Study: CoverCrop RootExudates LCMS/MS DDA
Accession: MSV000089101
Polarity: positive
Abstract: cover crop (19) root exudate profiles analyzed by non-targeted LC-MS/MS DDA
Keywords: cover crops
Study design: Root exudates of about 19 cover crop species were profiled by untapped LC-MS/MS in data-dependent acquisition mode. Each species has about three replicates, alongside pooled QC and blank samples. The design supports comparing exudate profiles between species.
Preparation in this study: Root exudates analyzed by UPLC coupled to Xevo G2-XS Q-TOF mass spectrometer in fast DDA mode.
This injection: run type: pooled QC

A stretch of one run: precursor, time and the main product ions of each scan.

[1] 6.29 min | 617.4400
-----
[114.090] 536
[184.171] 477
[209.168] 202
[210.153] 262
[214.196] 260
[228.160] 440
[293.229] 173
[324.761] 219
[341.248] 750
[381.299] 247
[388.288] 180
[414.321] 175
[424.361] 164
[432.337] 225
[444.821] 201
[453.848] 174
[454.323] 171
[454.339] 371
[471.346] 180
[488.382] 249
[488.872] 378
[489.376] 276
[544.917] 645
[545.422] 652
[545.442] 225
[545.914] 226
[551.904] 171
[552.913] 169
[608.955] 668
[609.455] 407
[617.433] 999
-----

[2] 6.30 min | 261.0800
-----
[93.069] 437
[94.076] 737
[107.092] 350
[111.073] 724
[113.004] 300
[117.059] 300
[119.089] 999
[128.058] 500
[131.055] 537
[132.090] 337
[133.067] 312
[133.091] 447
[133.101] 490
[134.100] 325
[138.058] 312
[141.079] 375
[147.087] 899
[147.112] 412
[158.098] 287
[160.099] 412
[171.079] 325
[171.104] 325
[173.066] 537
[173.106] 362
[175.110] 325
[176.143] 300
[180.141] 587
[185.099] 500
[201.086] 312
[216.141] 434
[218.104] 724
[219.154] 362
[219.183] 400
[219.197] 325
[220.120] 350
[243.092] 337
-----

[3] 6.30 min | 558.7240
-----
[100.116] 112
[114.091] 999
[114.097] 284
[196.173] 189
[209.159] 148
[210.150] 471
[211.157] 141
[228.157] 165
[228.167] 192
[229.163] 106
[268.213] 184
[268.719] 147
[276.725] 133
[276.735] 145
[322.247] 236
[323.225] 148
[323.245] 101
[324.755] 192
[329.923] 101
[333.268] 167
[341.246] 138
[373.309] 135
[386.978] 154
[395.332] 117
[397.305] 161
[409.836] 103
[417.848] 203
[418.344] 124
[424.003] 150
[439.374] 118
[461.692] 181
[472.360] 173
[510.386] 129
[529.409] 135
[530.928] 111
[548.424] 113
-----

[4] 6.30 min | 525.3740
-----
[114.091] 999
[114.099] 185
[166.129] 80
[196.170] 263
[209.162] 142
[210.147] 113
[213.198] 167
[227.176] 136
[228.160] 267
[228.171] 70
[268.214] 294
[268.712] 142
[276.730] 84
[279.215] 70
[296.252] 76
[302.747] 165
[303.251] 87
[304.762] 86
[309.254] 111
[322.252] 150
[341.245] 128
[352.789] 246
[353.276] 86
[353.287] 194
[353.307] 87
[361.300] 76
[368.787] 116
[379.288] 85
[392.293] 81
[397.310] 273
[425.826] 88
[444.383] 67
[452.853] 83
[492.392] 69
[509.412] 74
[510.409] 95
-----

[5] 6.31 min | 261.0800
-----
[77.040] 257
[97.066] 247
[105.071] 386
[106.065] 504
[107.085] 237
[109.097] 237
[117.057] 524
[117.071] 287
[121.030] 277
[143.077] 229
[145.103] 564
[157.106] 228
[161.134] 396
[164.111] 277
[171.115] 257
[172.038] 534
[172.108] 326
[180.032] 326
[180.089] 346
[180.103] 326
[201.066] 237
[204.086] 247
[205.096] 405
[211.137] 326
[213.075] 405
[218.093] 415
[218.109] 346
[219.101] 999
[219.114] 277
[220.079] 237
[220.106] 571
[220.119] 514
[225.141] 297
[230.094] 237
[246.133] 603
[249.051] 287
-----

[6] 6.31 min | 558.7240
-----
[100.115] 145
[114.091] 999
[114.101] 173
[209.160] 114
[210.152] 415
[228.162] 676
[245.190] 129
[268.214] 211
[268.222] 92
[268.718] 200
[276.729] 107
[279.203] 107
[296.240] 96
[322.247] 177
[323.234] 115
[323.256] 113
[324.755] 111
[330.269] 132
[333.264] 185
[341.243] 212
[348.945] 101
[378.306] 105
[386.314] 148
[389.808] 94
[397.309] 221
[397.985] 122
[424.327] 145
[428.660] 127
[429.337] 110
[436.331] 159
[446.852] 107
[483.402] 94
[510.413] 193
[522.916] 107
[527.425] 129
[532.873] 117
-----

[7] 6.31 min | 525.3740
-----
[100.113] 134
[114.092] 999
[115.093] 101
[155.133] 61
[166.123] 69
[196.168] 200
[196.179] 103
[209.164] 86
[210.148] 162
[227.172] 105
[228.161] 227
[266.209] 131
[268.221] 79
[268.717] 87
[279.208] 57
[296.239] 84
[296.256] 68
[303.250] 103
[304.752] 79
[304.770] 72
[309.248] 68
[311.752] 73
[323.251] 85
[324.766] 67
[326.284] 152
[341.242] 125
[352.776] 81
[352.798] 288
[353.288] 143
[361.301] 138
[368.286] 88
[378.307] 99
[379.299] 78
[397.309] 241
[491.394] 117
[492.404] 68
-----

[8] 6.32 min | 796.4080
-----
[146.062] 42
[222.189] 39
[247.107] 482
[248.114] 58
[265.119] 53
[268.192] 98
[269.098] 23
[283.133] 20
[366.166] 33
[366.181] 21
[384.179] 52
[392.143] 24
[392.162] 51
[410.170] 309
[411.177] 40
[511.220] 444
[512.220] 90
[514.290] 26
[515.232] 21
[529.229] 999
[530.233] 193
[659.349] 30
[677.356] 26
[778.404] 58
[779.409] 49
[796.409] 150
-----

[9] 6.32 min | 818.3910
-----
[818.037] 5
[818.315] 34
[818.394] 999
[818.562] 168
-----

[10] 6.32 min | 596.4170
-----
[100.110] 490
[113.042] 266
[114.091] 604
[196.168] 251
[210.152] 354
[228.161] 999
[229.166] 341
[262.720] 270
[268.215] 639
[322.243] 380
[323.234] 263
[325.262] 449
[341.242] 749
[349.025] 259
[381.303] 265
[389.824] 302
[397.295] 290
[425.324] 282
[461.698] 259
[462.691] 239
[473.233] 353
[499.724] 435
[501.370] 306
[510.383] 459
[529.404] 294
[547.745] 584
[548.431] 357
[563.346] 235
[568.512] 251
[586.444] 302
[587.467] 297
[588.452] 298
-----

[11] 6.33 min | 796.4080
-----
[146.061] 69
[222.184] 45
[237.124] 43
[247.109] 512
[248.115] 40
[265.117] 36
[265.128] 26
[268.192] 70
[269.093] 195
[270.101] 28
[365.153] 40
[366.157] 36
[384.178] 47
[392.140] 21
[392.153] 25
[392.169] 23
[410.171] 298
[411.172] 43
[413.243] 32
[511.218] 400
[512.224] 72
[514.287] 26
[515.229] 96
[516.238] 35
[529.229] 999
[530.232] 222
[560.254] 84
[659.347] 21
[768.341] 33
[778.429] 21
[779.407] 65
[796.415] 166
-----

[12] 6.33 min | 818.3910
-----
[437.180] 7
[553.245] 10
[577.178] 5
[717.362] 7
[818.392] 999
-----

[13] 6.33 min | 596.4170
-----
[93.072] 227
[114.091] 999
[114.101] 224
[165.050] 184
[182.164] 199
[213.205] 172
[227.170] 173
[228.164] 628
[229.165] 172
[268.216] 324
[292.711] 500
[333.287] 218
[333.778] 170
[340.263] 313
[369.205] 150
[375.213] 373
[381.300] 161
[397.302] 167
[426.833] 153
[436.332] 197
[462.039] 153
[472.698] 144
[514.240] 148
[522.426] 278
[537.392] 184
[538.765] 178
[548.081] 208
[548.419] 286
[553.089] 172
[553.785] 199
[567.401] 192
[570.302] 182
[587.962] 274
[588.430] 204
[590.763] 187
-----

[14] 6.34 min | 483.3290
-----
[100.114] 615
[114.088] 484
[114.094] 999
[138.127] 171
[155.128] 198
[166.126] 310
[182.150] 219
[196.170] 322
[209.167] 304
[210.144] 235
[210.153] 511
[213.191] 176
[213.203] 296
[228.158] 193
[264.192] 315
[266.210] 705
[266.227] 234
[268.214] 293
[276.734] 205
[277.739] 214
[282.207] 617
[282.220] 226
[283.209] 173
[283.238] 530
[284.230] 182
[284.244] 323
[295.756] 171
[299.228] 207
[301.256] 159
[322.245] 194
[329.928] 263
[340.267] 231
[378.305] 150
[381.804] 400
[397.307] 249
[439.374] 322
-----

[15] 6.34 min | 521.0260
-----
[114.091] 999
[155.133] 303
[166.126] 203
[196.169] 323
[196.176] 198
[210.150] 488
[212.168] 243
[213.194] 256
[228.161] 241
[266.207] 321
[268.212] 471
[268.232] 270
[268.716] 241
[276.726] 202
[292.223] 215
[309.250] 247
[322.240] 158
[322.257] 273
[323.250] 160
[324.751] 299
[324.764] 173
[326.285] 277
[329.923] 172
[333.774] 318
[340.256] 158
[341.249] 157
[381.305] 236
[389.812] 157
[436.316] 179
[439.366] 240
[440.376] 166
[446.356] 270
[454.327] 176
[501.382] 211
[502.900] 163
[510.400] 172
-----

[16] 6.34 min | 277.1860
-----
[67.055] 112
[71.085] 97
[77.040] 188
[79.054] 484
[81.035] 93
[81.070] 837
[91.054] 340
[91.061] 277
[93.070] 999
[95.083] 111
[97.071] 135
[105.071] 372
[107.083] 269
[107.092] 165
[109.065] 99
[109.099] 98
[117.068] 108
[119.085] 409
[121.103] 172
[123.117] 97
[129.073] 356
[133.102] 168
[135.115] 189
[147.116] 97
[149.096] 97
[159.121] 176
[160.069] 93
[160.135] 174
[161.132] 89
[163.106] 97
[177.165] 108
[182.091] 122
[195.092] 216
[201.050] 105
[201.134] 118
[208.124] 99
-----

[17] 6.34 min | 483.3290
-----
[100.114] 466
[114.088] 446
[114.092] 999
[166.122] 182
[182.156] 148
[196.170] 323
[209.163] 241
[210.149] 283
[220.191] 167
[227.182] 272
[228.164] 204
[264.195] 299
[266.209] 415
[266.218] 202
[267.223] 163
[268.209] 261
[268.223] 209
[279.208] 170
[282.202] 611
[283.241] 497
[284.236] 242
[299.243] 182
[310.928] 148
[312.270] 192
[323.246] 156
[333.773] 162
[339.287] 154
[340.265] 153
[379.301] 182
[385.020] 161
[389.809] 162
[397.313] 162
[409.856] 182
[454.861] 236
[465.334] 219
[483.332] 266
-----

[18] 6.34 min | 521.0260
-----
[114.092] 999
[115.100] 170
[195.157] 157
[196.172] 431
[209.168] 438
[210.151] 625
[213.193] 329
[213.204] 160
[214.185] 179
[227.179] 187
[228.165] 306
[266.218] 206
[268.220] 209
[268.715] 162
[268.734] 275
[276.726] 384
[284.221] 218
[292.906] 275
[309.249] 161
[322.249] 332
[324.752] 382
[326.286] 278
[333.279] 167
[341.241] 255
[342.247] 239
[381.294] 233
[397.304] 301
[397.331] 251
[435.332] 210
[437.836] 157
[437.851] 209
[439.371] 225
[446.350] 237
[448.013] 160
[468.316] 187
[471.365] 177
-----

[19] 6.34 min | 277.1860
-----
[67.050] 188
[77.036] 206
[79.053] 323
[79.058] 390
[81.035] 146
[91.055] 331
[91.060] 250
[92.062] 250
[93.070] 668
[103.050] 164
[105.072] 999
[107.085] 420
[107.093] 229
[109.063] 301
[109.103] 225
[117.071] 555
[119.086] 737
[121.064] 167
[121.097] 218
[129.069] 290
[129.075] 236
[135.121] 262
[149.135] 128
[151.114] 325
[159.125] 158
[161.136] 202
[189.125] 146
[195.097] 125
[201.051] 565
[217.155] 125
[235.133] 149
[235.148] 137
[235.160] 188
[260.176] 176
[263.171] 156
[277.184] 218
-----

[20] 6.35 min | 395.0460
-----
[100.112] 82
[121.031] 111
[123.077] 50
[132.086] 51
[132.091] 52
[149.024] 999
[149.144] 66
[150.028] 55
[156.113] 76
[157.142] 73
[171.003] 118
[171.010] 49
[173.095] 44
[198.157] 45
[204.120] 51
[207.066] 971
[208.062] 62
[221.153] 54
[229.042] 108
[229.050] 240
[230.050] 77
[230.133] 75
[232.146] 43
[249.112] 79
[261.157] 60
[265.227] 54
[277.145] 53
[304.075] 46
[312.197] 65
[314.138] 56
[320.265] 45
[335.151] 45
[349.155] 48
[354.231] 51
[377.317] 50
[378.315] 101
-----

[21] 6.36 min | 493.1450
-----
[149.025] 35
[189.057] 24
[207.065] 192
[229.067] 113
[265.107] 999
[266.112] 114
[352.998] 26
-----

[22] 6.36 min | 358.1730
-----
[83.092] 101
[107.049] 93
[114.095] 50
[121.028] 999
[121.067] 50
[123.045] 116
[128.065] 40
[135.082] 563
[136.083] 46
[137.061] 145
[147.049] 58
[165.053] 175
[169.102] 46
[171.081] 137
[173.095] 125
[173.104] 75
[174.100] 49
[182.081] 60
[182.088] 110
[185.095] 89
[187.113] 280
[189.106] 40
[210.158] 50
[213.088] 439
[213.100] 205
[214.092] 70
[214.105] 40
[215.108] 151
[216.110] 43
[217.088] 104
[217.098] 58
[230.119] 111
[231.102] 112
[241.087] 213
[242.098] 39
[259.095] 345
-----

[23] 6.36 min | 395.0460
-----
[100.112] 31
[112.109] 28
[114.096] 26
[128.078] 28
[134.065] 24
[136.081] 36
[145.094] 30
[149.025] 999
[149.139] 28
[150.033] 35
[150.039] 26
[160.111] 29
[168.076] 39
[171.002] 130
[171.011] 204
[183.151] 27
[196.162] 35
[205.993] 41
[207.067] 423
[208.064] 27
[211.141] 27
[227.140] 29
[229.049] 174
[230.047] 25
[235.159] 29
[279.047] 26
[280.160] 25
[281.174] 37
[296.143] 25
[323.281] 30
[347.001] 26
[354.182] 26
[371.720] 32
[377.216] 42
[377.236] 28
[378.313] 39
-----

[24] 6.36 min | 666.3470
-----
[466.216] 999
[591.422] 284
[621.338] 619
-----

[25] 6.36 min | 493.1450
-----
[189.062] 22
[207.066] 166
[229.069] 90
[265.107] 999
[266.111] 85
[266.122] 27
-----

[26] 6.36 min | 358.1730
-----
[100.114] 120
[108.058] 115
[114.089] 86
[119.086] 53
[121.028] 999
[121.063] 212
[122.029] 56
[123.048] 117
[135.077] 480
[135.088] 441
[137.061] 87
[143.090] 71
[147.042] 85
[159.122] 59
[165.053] 371
[165.061] 93
[171.079] 197
[171.093] 64
[173.094] 151
[187.113] 329
[197.087] 88
[201.064] 85
[213.091] 747
[215.107] 189
[217.090] 72
[226.064] 79
[226.165] 59
[228.083] 60
[230.105] 61
[230.119] 77
[231.099] 92
[232.111] 90
[241.084] 242
[241.095] 128
[259.097] 262
[260.104] 114
-----

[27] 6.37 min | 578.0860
-----
[114.096] 33
[149.025] 929
[207.066] 999
[208.064] 90
[208.078] 73
[263.146] 28
[298.051] 55
[308.245] 50
[341.241] 35
[350.200] 51
[352.992] 60
[353.006] 52
[355.084] 346
[356.077] 27
[359.786] 52
[380.175] 34
[391.125] 26
[393.024] 49
[393.221] 30
[402.241] 31
[411.040] 910
[412.042] 270
[413.052] 39
[415.040] 28
[429.098] 28
[431.317] 26
[438.151] 38
[454.981] 43
[464.835] 28
[467.348] 26
[495.842] 47
[512.842] 29
[527.864] 73
[528.333] 52
[559.058] 79
[560.248] 35
-----

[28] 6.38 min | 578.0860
-----
[114.092] 69
[149.026] 493
[196.166] 133
[207.066] 999
[208.078] 127
[242.142] 65
[259.104] 69
[264.189] 98
[279.149] 126
[297.031] 87
[304.240] 110
[333.214] 107
[352.995] 152
[355.086] 114
[395.353] 67
[411.040] 777
[412.039] 113
[460.870] 87
[488.840] 75
[505.834] 96
[505.896] 95
[514.375] 77
[529.822] 72
[561.144] 157
[561.327] 75
[567.417] 81
-----

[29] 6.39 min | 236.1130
-----
[165.066] 29
[206.093] 47
[220.113] 148
[221.120] 999
[222.125] 133
[234.128] 48
-----

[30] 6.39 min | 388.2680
-----
[96.052] 74
[97.072] 31
[100.111] 90
[100.117] 55
[114.092] 999
[121.103] 51
[122.108] 26
[126.097] 36
[131.090] 39
[138.131] 125
[144.067] 74
[148.122] 110
[149.023] 43
[155.127] 55
[166.118] 50
[166.127] 97
[182.153] 42
[196.170] 171
[212.174] 30
[213.196] 147
[220.182] 29
[226.189] 38
[227.181] 46
[230.227] 35
[232.142] 34
[265.226] 37
[266.206] 62
[268.214] 31
[277.235] 27
[279.203] 31
[288.208] 37
[305.229] 34
[309.254] 48
[326.287] 30
[341.248] 33
[378.314] 46
-----

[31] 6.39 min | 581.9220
-----
[114.092] 999
[114.098] 352
[196.173] 455
[210.146] 442
[227.178] 314
[228.157] 255
[266.212] 306
[268.212] 215
[283.230] 240
[284.227] 232
[322.248] 212
[324.755] 293
[352.788] 392
[368.290] 269
[389.816] 267
[392.302] 215
[396.315] 211
[397.299] 330
[397.315] 432
[409.325] 458
[424.835] 396
[425.327] 357
[425.349] 306
[452.861] 295
[453.366] 250
[464.154] 504
[481.374] 452
[481.858] 394
[481.877] 369
[482.363] 368
[509.392] 228
[509.410] 506
[509.910] 302
[510.408] 337
[572.937] 326
[573.439] 590
-----

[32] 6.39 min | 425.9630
-----
[100.111] 100
[100.119] 84
[105.077] 35
[114.092] 999
[115.093] 49
[115.100] 49
[138.131] 45
[139.130] 38
[142.123] 33
[143.128] 47
[155.126] 80
[166.114] 36
[166.123] 51
[195.180] 33
[196.171] 104
[209.164] 67
[210.147] 38
[210.157] 31
[212.176] 67
[213.194] 138
[226.193] 49
[228.154] 44
[249.178] 37
[266.213] 40
[280.214] 31
[304.761] 41
[309.248] 75
[322.253] 49
[323.246] 42
[326.282] 49
[341.238] 38
[343.309] 33
[378.313] 108
[379.306] 62
[397.306] 35
[398.301] 34
-----

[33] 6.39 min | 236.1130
-----
[205.090] 27
[206.097] 61
[208.116] 28
[220.111] 125
[221.120] 999
[222.123] 105
[234.128] 40
-----

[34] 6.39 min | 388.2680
-----
[83.087] 28
[96.087] 34
[100.112] 116
[100.119] 32
[105.078] 25
[114.092] 999
[115.097] 78
[126.057] 34
[138.133] 80
[148.124] 37
[155.131] 57
[166.120] 36
[166.132] 68
[196.171] 278
[197.175] 33
[209.162] 44
[210.147] 56
[210.161] 25
[213.188] 25
[213.199] 105
[220.194] 49
[230.219] 83
[248.224] 37
[266.211] 90
[267.218] 33
[282.259] 27
[296.249] 27
[311.168] 24
[323.245] 26
[326.284] 90
[329.178] 26
[333.277] 27
[339.281] 35
[347.231] 36
[378.308] 46
[388.266] 41
-----

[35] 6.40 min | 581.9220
-----
[114.086] 405
[114.093] 999
[196.168] 501
[210.149] 654
[228.157] 659
[228.169] 245
[265.236] 264
[266.212] 531
[268.222] 441
[296.243] 651
[324.763] 249
[340.255] 238
[341.242] 517
[341.257] 325
[352.797] 252
[361.308] 266
[397.311] 566
[398.317] 325
[415.833] 345
[417.842] 321
[424.833] 574
[425.330] 499
[452.859] 340
[481.867] 398
[481.885] 245
[508.392] 256
[509.404] 933
[509.429] 377
[509.913] 849
[510.402] 465
[516.396] 540
[517.150] 329
[572.934] 483
[573.431] 564
[573.457] 395
[573.937] 583
-----

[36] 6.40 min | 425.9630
-----
[83.085] 37
[84.085] 35
[100.112] 139
[114.092] 999
[115.094] 89
[138.132] 36
[155.128] 83
[155.137] 34
[162.116] 40
[166.123] 111
[196.172] 153
[209.162] 83
[210.150] 152
[213.169] 47
[213.198] 158
[213.207] 103
[220.187] 102
[226.190] 42
[226.202] 39
[227.180] 57
[228.159] 58
[228.168] 46
[230.226] 34
[249.119] 35
[268.213] 67
[279.205] 64
[296.230] 49
[304.764] 47
[304.778] 64
[324.754] 36
[326.284] 106
[334.291] 34
[341.240] 48
[359.296] 34
[378.314] 76
[396.334] 49
-----

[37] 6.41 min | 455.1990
-----
[114.092] 155
[118.065] 22
[125.099] 41
[135.082] 28
[136.076] 24
[146.062] 78
[171.103] 86
[210.151] 20
[211.095] 936
[212.100] 87
[245.137] 168
[267.121] 999
[268.122] 62
[268.133] 35
[270.118] 24
[273.083] 21
[273.094] 30
[310.264] 22
[437.210] 30
[439.371] 28
-----

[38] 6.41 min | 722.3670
-----
[146.060] 22
[268.190] 20
[274.119] 125
[292.129] 32
[293.113] 25
[310.141] 55
[410.170] 20
[455.192] 999
[456.196] 207
[722.374] 35
-----

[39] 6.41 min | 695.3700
-----
[509.415] 909
[629.979] 999
[686.506] 647
[686.530] 657
[687.008] 839
[687.037] 775
-----

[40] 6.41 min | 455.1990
-----
[83.057] 20
[83.087] 35
[97.102] 31
[100.116] 27
[114.091] 111
[118.067] 53
[125.098] 105
[137.096] 21
[146.058] 46
[146.065] 101
[153.095] 23
[171.102] 128
[194.155] 24
[196.168] 29
[210.147] 30
[210.156] 32
[211.095] 999
[212.086] 49
[212.102] 64
[228.165] 23
[241.174] 26
[245.131] 46
[245.145] 146
[267.120] 878
[268.123] 112
[268.725] 26
[273.092] 46
[279.210] 20
[292.131] 49
[313.085] 30
[321.261] 20
[325.225] 25
[381.177] 27
[437.212] 57
[439.359] 30
-----
